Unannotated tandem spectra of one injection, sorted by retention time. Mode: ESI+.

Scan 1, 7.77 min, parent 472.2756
107.084 10
200.950 8
247.261 9
293.187 9
315.236 9
329.734 8
346.956 9
359.226 8
375.150 7
375.243 13
412.282 100
413.286 24
469.288 8
470.302 9

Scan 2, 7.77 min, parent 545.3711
121.103 47
154.125 41
161.095 38
238.109 38
269.025 55
291.149 40
339.157 52
347.186 50
411.298 37
419.316 50
485.379 41
529.331 38
542.396 62
543.361 100

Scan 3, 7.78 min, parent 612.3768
304.079 9
323.208 9
336.939 11
339.263 8
341.165 9
545.408 9
556.371 8
559.243 12
576.888 9
609.271 68
609.350 10
610.271 100
610.337 12
610.354 11

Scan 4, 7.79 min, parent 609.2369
157.104 27
373.222 33
380.303 28
476.255 30
498.211 30
521.248 33
531.234 52
532.244 53
549.260 28
550.263 40
560.253 32
563.274 33
591.254 100
592.263 52

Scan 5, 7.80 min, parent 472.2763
153.001 17
198.069 19
266.917 22
281.298 21
292.908 19
379.197 16
408.872 19
412.285 100
413.291 27
414.291 16
433.353 17
435.369 18
455.313 15
470.345 17

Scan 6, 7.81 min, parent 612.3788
101.063 14
140.074 15
334.117 14
373.221 14
406.922 15
496.331 14
525.300 17
530.183 15
539.383 15
580.991 15
609.271 100
609.456 15
610.272 70
610.494 14

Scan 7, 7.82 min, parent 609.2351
158.963 58
165.126 60
200.946 82
266.917 56
291.163 57
336.941 65
367.202 64
387.308 63
421.323 63
560.239 67
591.261 95
592.247 100
606.430 58
607.393 78

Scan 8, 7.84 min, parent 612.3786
200.959 83
226.999 91
250.129 85
288.916 78
320.195 99
344.836 88
349.197 100
404.910 95
417.244 80
477.149 82
501.274 86
576.888 97
592.285 99
610.265 91

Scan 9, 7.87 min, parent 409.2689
127.115 32
152.892 27
191.032 24
203.179 26
223.055 26
257.165 27
281.173 100
295.139 30
296.168 34
299.160 26
299.211 29
317.203 37
361.204 27
407.271 56

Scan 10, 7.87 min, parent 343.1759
101.953 71
105.069 56
111.983 100
162.034 60
165.021 70
177.100 57
179.078 64
183.031 57
202.103 56
205.056 56
211.065 70
227.131 65
231.074 70
237.035 62

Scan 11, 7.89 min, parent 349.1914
106.073 100
123.080 58
123.095 75
123.118 58
156.093 90
158.108 49
179.137 71
182.065 78
229.117 67
346.956 28

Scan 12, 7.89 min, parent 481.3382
95.086 36
109.097 41
188.152 30
260.171 42
301.267 32
309.120 30
325.146 28
343.194 36
349.208 100
350.214 35
395.307 33
455.252 31
465.357 30
479.347 52

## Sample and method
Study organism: Scleractinia
Instrument: maXis
Preparation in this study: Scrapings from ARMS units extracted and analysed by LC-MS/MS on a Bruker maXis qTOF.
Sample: material: ARMS unit scrapings; setting: coral reef with pH gradient, Papua New Guinea; method: maXis qTOF LC-MS
Study: Papua New Guinea pH gradient ARMS
